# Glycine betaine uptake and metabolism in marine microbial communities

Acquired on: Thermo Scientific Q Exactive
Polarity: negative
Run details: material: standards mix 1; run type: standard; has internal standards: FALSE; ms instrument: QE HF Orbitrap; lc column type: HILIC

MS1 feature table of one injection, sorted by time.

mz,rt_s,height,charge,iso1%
210.059,789,1.5e5,-,-
130.040,790,6.4e5,-,-
148.051,790,6.4e5,-,-
120.056,790,6.0e5,-,-
122.035,790,6.0e5,-,-
134.035,790,5.3e5,-,-
171.067,790,5.2e5,-,-
186.078,790,5.1e5,-,-
118.040,790,5.0e5,-,-
159.067,790,4.8e5,-,-
175.062,790,4.1e5,-,-
147.067,790,3.4e5,-,-
177.077,790,3.3e5,-,-
144.056,790,3.1e5,-,-
121.040,790,3.1e5,-,-
149.046,790,3.0e5,-,-
110.035,790,2.9e5,-,-
198.078,790,2.9e5,-,-
90.009,790,2.8e5,-,-
95.024,790,2.8e5,-,-
146.072,790,2.7e5,-,-
161.046,790,2.7e5,-,-
202.073,790,2.6e5,-,-
108.019,790,2.5e5,-,-
65.997,790,2.3e5,-,-
173.083,790,2.2e5,-,-
256.947,791,1.9e5,-,-
213.073,791,1.6e5,-,-
100.039,791,1.1e5,-,-
136.051,792,6.0e5,-,-
150.067,792,4.3e5,-,-
61.005,792,2.6e5,-,-
421.549,792,1.9e5,-,-
112.998,792,1.5e5,-,-
410.564,792,7.3e5,-,-
60.967,792,5.7e5,-,-
382.551,792,3.4e5,-,-
172.976,792,3.3e5,-,-
111.055,792,2.2e5,-,-
111.019,792,1.1e5,-,-
60.957,793,3.0e5,-,-
272.925,793,1.5e5,-,-
116.933,793,1.4e5,-,-
156.000,793,9.4e4,-,-
254.698,794,6.4e5,3,25
94.992,794,4.3e5,-,-
411.065,795,2.4e5,-,-
866.125,795,2.1e5,-,-
75.993,796,5.3e5,-,-
199.170,796,1.4e5,-,-
284.268,796,1.3e5,-,-
94.992,797,4.8e5,-,-
100.985,797,2.8e5,-,-
114.935,797,2.4e5,-,-
262.021,797,2.2e5,-,-
138.019,797,1.3e5,-,-
109.941,797,1.3e5,-,-
61.998,798,2.2e5,-,-
114.019,799,1.6e5,-,-
88.003,799,1.4e5,-,-
136.051,800,6.7e5,-,-
65.013,800,6.7e5,-,-
148.961,800,5.5e5,-,-
148.051,800,5.0e5,-,-
96.008,800,1.8e5,-,-
94.979,801,5.2e5,-,-
432.559,801,2.0e5,-,-
61.017,802,6.7e5,-,-
214.081,802,1.5e5,-,-
188.954,802,1.1e5,-,-
215.074,803,1.4e5,-,-
166.054,803,1.2e5,-,-
259.023,804,7.2e5,-,-
190.974,804,4.4e5,-,-
256.947,804,2.2e5,-,-
63.999,805,1.9e5,-,-
146.035,805,1.2e5,-,-
94.992,806,4.0e5,-,-
74.024,806,1.6e5,-,-
71.013,807,1.7e5,-,-
61.009,807,1.7e5,-,-
94.979,809,5.9e5,-,-
94.992,809,4.7e5,-,-
60.978,809,2.1e5,-,-
177.078,809,2.0e5,-,-
121.040,809,1.8e5,-,-
156.942,810,1.9e5,-,-
85.028,810,1.3e5,-,-
78.958,810,1.2e5,-,-
148.051,811,6.7e5,-,-
173.083,811,1.9e5,-,-
166.062,811,1.7e5,-,-
125.035,811,1.7e5,-,-
134.071,811,1.2e5,-,-
125.899,811,1.1e5,-,-
140.965,812,3.5e5,-,-
192.972,812,2.1e5,-,-
198.956,814,1.2e5,-,-
133.984,815,2.8e5,-,-
241.923,815,1.5e5,-,-
202.073,815,1.4e5,-,-
133.059,815,1.2e5,-,-
254.698,816,6.1e5,3,39
60.967,816,6.0e5,-,-
114.935,816,2.7e5,-,-
199.170,816,1.3e5,-,-
137.035,816,1.2e5,-,-
284.268,817,1.2e5,-,-
162.067,817,2.9e5,-,-
180.957,817,1.7e5,-,-
129.091,817,1.7e5,-,-
172.062,817,1.4e5,-,-
110.043,817,9.1e4,-,-
227.994,818,2.1e5,-,-
852.109,818,2.1e5,-,-
134.981,819,3.0e5,-,-
272.925,819,2.2e5,-,-
414.541,819,1.3e5,-,-
403.556,821,5.8e5,2,38
240.547,821,1.7e5,-,-
482.103,822,4.8e5,-,-
114.935,822,2.4e5,-,-
72.008,823,1.7e5,-,-
80.011,823,1.1e5,-,-
191.975,824,1.9e5,-,-
100.039,824,1.1e5,-,-
88.003,825,1.8e5,-,-
85.028,825,1.6e5,-,-
92.024,826,6.6e5,-,-
95.024,826,4.0e5,-,-
90.009,826,3.7e5,-,-
149.046,826,2.7e5,-,-
138.066,826,2.7e5,-,-
99.019,826,2.3e5,-,-
97.040,826,2.0e5,-,-
96.008,826,1.8e5,-,-
215.074,826,1.6e5,-,-
202.073,826,1.6e5,-,-
118.008,826,1.6e5,-,-
114.019,826,1.3e5,-,-
214.080,826,1.1e5,-,-
171.067,828,5.5e5,-,-
189.078,828,2.3e5,-,-
172.062,828,1.9e5,-,-
171.138,828,1.8e5,-,-
138.019,828,1.7e5,-,-
60.973,829,1.9e5,-,-
149.008,829,1.2e5,-,-
107.933,829,9.0e4,-,-
94.992,829,5.3e5,-,-
339.905,829,1.9e5,-,-
210.059,829,1.4e5,-,-
187.062,830,2.4e5,-,-
144.056,830,2.4e5,-,-
146.035,830,2.0e5,-,-
201.078,830,1.3e5,-,-
61.005,831,1.6e5,-,-
188.954,832,1.3e5,-,-
111.019,832,1.2e5,-,-
60.870,833,6.0e5,-,-
68.013,833,5.0e5,-,-
74.024,833,2.4e5,-,-
125.035,833,1.8e5,-,-
99.019,833,1.5e5,-,-
213.089,833,1.2e5,-,-
92.024,834,6.7e5,-,-
66.009,834,5.6e5,-,-
131.035,834,5.2e5,-,-
122.035,834,4.7e5,-,-
82.029,834,4.6e5,-,-
134.035,834,4.2e5,-,-
130.040,834,4.2e5,-,-
82.040,834,3.9e5,-,-
123.055,834,3.9e5,-,-
110.035,834,3.8e5,-,-
124.051,834,2.9e5,-,-
111.055,834,2.8e5,-,-
108.019,834,2.7e5,-,-
97.040,834,2.2e5,-,-
112.998,834,1.5e5,-,-
198.078,834,1.5e5,-,-
116.024,834,1.4e5,-,-
137.035,834,1.3e5,-,-
114.019,834,1.0e5,-,-
94.992,835,5.8e5,-,-
227.998,835,1.9e5,-,-
116.928,836,7.2e5,-,-
60.978,837,1.7e5,-,-
80.011,837,1.4e5,-,-
194.930,838,2.5e5,-,-
117.928,838,9.3e4,-,-
71.013,839,1.3e5,-,-
184.007,839,1.1e5,-,-
176.932,840,2.2e5,-,-
252.921,841,1.3e5,-,-
98.955,842,7.1e5,-,-
214.081,842,1.0e5,-,-
165.019,843,2.0e5,-,-
114.935,844,3.2e5,-,-
184.985,844,1.1e5,-,-
226.054,845,2.2e5,-,-
118.040,846,7.0e5,-,-
157.051,846,6.0e5,-,-
292.895,847,4.3e5,-,-
115.039,847,2.4e5,-,-
60.967,848,7.0e5,-,-
96.910,848,4.5e5,-,-
314.876,848,4.2e5,-,-
60.966,849,7.0e5,-,-
186.078,849,3.1e5,-,-
198.919,849,2.8e5,-,-
60.979,849,2.8e5,-,-
218.894,850,6.5e5,-,-
218.886,850,1.9e5,-,-
412.832,851,5.5e5,-,-
112.985,851,3.1e5,-,-
332.838,851,2.3e5,-,-
81.952,851,2.3e5,-,-
138.937,852,6.0e5,-,-
100.959,852,3.4e5,-,-
97.029,852,2.7e5,-,-
97.047,852,2.5e5,-,-
81.045,853,7.2e5,-,-
121.051,853,7.1e5,-,-
123.055,853,6.6e5,-,-
159.067,853,6.0e5,-,-
82.040,853,5.5e5,-,-
124.051,853,5.4e5,-,-
171.067,853,5.0e5,-,-
163.062,853,5.0e5,-,-
107.024,853,4.8e5,-,-
218.905,853,2.6e5,-,-
74.024,853,2.2e5,-,-
129.091,853,1.5e5,-,-
205.159,853,3.3e5,-,-
217.897,854,4.6e5,-,-
88.003,854,2.5e5,-,-
156.939,854,2.5e5,-,-
105.045,855,7.3e5,-,-
150.066,855,5.9e5,-,-
86.024,855,3.4e5,-,-
144.056,855,2.3e5,-,-
198.927,855,1.9e5,-,-
434.814,856,2.3e5,-,-
115.075,857,4.1e5,-,-
227.994,858,2.8e5,-,-
532.769,859,2.0e5,-,-
114.935,860,2.8e5,-,-
128.967,860,1.8e5,-,-
60.974,860,1.6e5,-,-
129.055,860,1.6e5,-,-
61.998,861,2.6e5,-,-
133.013,862,1.7e5,-,-
117.018,863,5.3e5,-,-
264.943,863,4.1e5,-,-
166.974,863,2.9e5,-,-
196.885,864,2.5e5,-,-
78.958,865,3.0e5,-,-
60.957,866,3.6e5,-,-
80.011,866,1.4e5,-,-
184.007,866,8.6e4,-,-
176.932,868,1.7e5,-,-
210.908,868,1.5e5,-,-
194.930,869,1.9e5,-,-
72.008,869,1.6e5,-,-
215.074,869,1.3e5,-,-
175.062,870,2.0e5,-,-
61.008,870,2.0e5,-,-
184.985,872,1.8e5,-,-
130.040,873,4.5e5,-,-
177.077,873,2.4e5,-,-
210.078,873,1.8e5,-,-
216.089,873,1.4e5,-,-
213.089,873,1.0e5,-,-
163.062,874,5.4e5,-,-
148.051,874,5.0e5,-,-
131.035,874,4.7e5,-,-
121.051,874,4.7e5,-,-
134.035,874,3.5e5,-,-
162.066,874,2.7e5,-,-
138.066,874,2.3e5,-,-
124.051,874,2.3e5,-,-
110.035,874,2.3e5,-,-
173.082,874,2.0e5,-,-
125.035,874,1.9e5,-,-
137.035,874,1.9e5,-,-
74.024,874,1.8e5,-,-
93.008,874,1.8e5,-,-
160.051,874,1.8e5,-,-
108.019,874,1.8e5,-,-
146.071,874,1.7e5,-,-
111.019,874,1.6e5,-,-
114.019,874,1.4e5,-,-
138.019,874,1.3e5,-,-
61.005,875,3.1e5,-,-
189.078,875,2.2e5,-,-
214.080,875,1.8e5,-,-
60.967,876,5.1e5,-,-
198.078,876,1.9e5,-,-
187.062,876,1.5e5,-,-
60.763,876,1.4e5,-,-
116.024,876,1.4e5,-,-
146.035,876,1.0e5,-,-
61.017,877,5.9e5,-,-
118.040,877,3.5e5,-,-
256.236,877,2.1e5,-,-
103.998,877,1.6e5,-,-
210.059,877,1.6e5,-,-
99.019,877,1.5e5,-,-
202.073,877,1.4e5,-,-
98.966,877,1.0e5,-,-
120.056,878,5.0e5,-,-
60.980,878,2.8e5,-,-
107.024,878,2.8e5,-,-
88.003,878,2.2e5,-,-
112.998,878,1.6e5,-,-
144.056,878,1.3e5,-,-
60.979,879,2.6e5,-,-
89.023,880,1.1e5,-,-
133.984,881,2.8e5,-,-
109.941,881,1.1e5,-,-
114.935,882,1.9e5,-,-
198.956,882,9.8e4,-,-
180.957,883,1.8e5,-,-
227.995,884,1.9e5,-,-
171.138,884,1.6e5,-,-
120.971,884,1.3e5,-,-
94.992,886,6.8e5,-,-
80.916,886,9.4e4,-,-
61.004,888,2.7e5,-,-
61.991,888,1.2e5,-,-
174.974,889,8.9e4,-,-
237.871,890,1.4e5,-,-
208.950,890,1.2e5,-,-
89.023,891,1.0e5,-,-
138.019,891,8.3e4,-,-
60.967,892,4.4e5,-,-
163.062,894,6.2e5,-,-
82.029,894,5.6e5,-,-
134.035,894,5.6e5,-,-
92.024,894,5.1e5,-,-
74.024,894,2.0e5,-,-
187.062,894,1.4e5,-,-
119.024,894,1.2e5,-,-
165.078,894,9.6e4,-,-
116.034,894,9.5e4,-,-
60.947,895,3.2e5,-,-
111.055,895,2.0e5,-,-
227.991,895,1.9e5,-,-
272.925,895,1.7e5,-,-
160.892,895,1.5e5,-,-
122.035,896,4.2e5,-,-
60.967,896,4.1e5,-,-
159.067,896,3.6e5,-,-
186.078,896,2.6e5,-,-
147.067,896,2.4e5,-,-
93.008,896,2.2e5,-,-
202.073,896,2.0e5,-,-
173.083,896,1.8e5,-,-
144.056,896,1.7e5,-,-
97.040,896,1.6e5,-,-
160.051,896,1.4e5,-,-
284.268,896,1.3e5,-,-
190.073,896,1.1e5,-,-
118.040,897,4.5e5,-,-
131.035,897,4.5e5,-,-
157.051,897,4.4e5,-,-
130.040,897,4.0e5,-,-
162.067,897,2.5e5,-,-
254.698,897,1.2e5,-,-
240.871,899,2.0e5,-,-
60.870,900,6.9e5,-,-
162.893,900,1.8e5,-,-
87.019,900,1.0e5,-,-
227.995,901,1.5e5,-,-
215.074,901,1.4e5,-,-
242.873,901,1.1e5,-,-
199.170,901,1.2e5,-,-
96.959,902,6.8e5,-,-
234.872,902,1.4e5,-,-
212.989,902,1.1e5,-,-
103.003,903,1.8e5,-,-
159.893,903,1.6e5,-,-
190.974,905,4.5e5,-,-
109.941,905,1.7e5,-,-
238.870,905,1.5e5,-,-
61.017,906,5.6e5,-,-
123.055,906,3.8e5,-,-
61.009,906,1.8e5,-,-
60.967,907,4.9e5,-,-
114.019,907,1.7e5,-,-
100.039,907,1.3e5,-,-
82.029,909,4.2e5,-,-
125.035,909,2.2e5,-,-
136.051,910,6.1e5,-,-
118.040,910,4.8e5,-,-
150.066,910,4.4e5,-,-
144.056,910,1.9e5,-,-
156.942,910,1.7e5,-,-
146.071,910,1.6e5,-,-
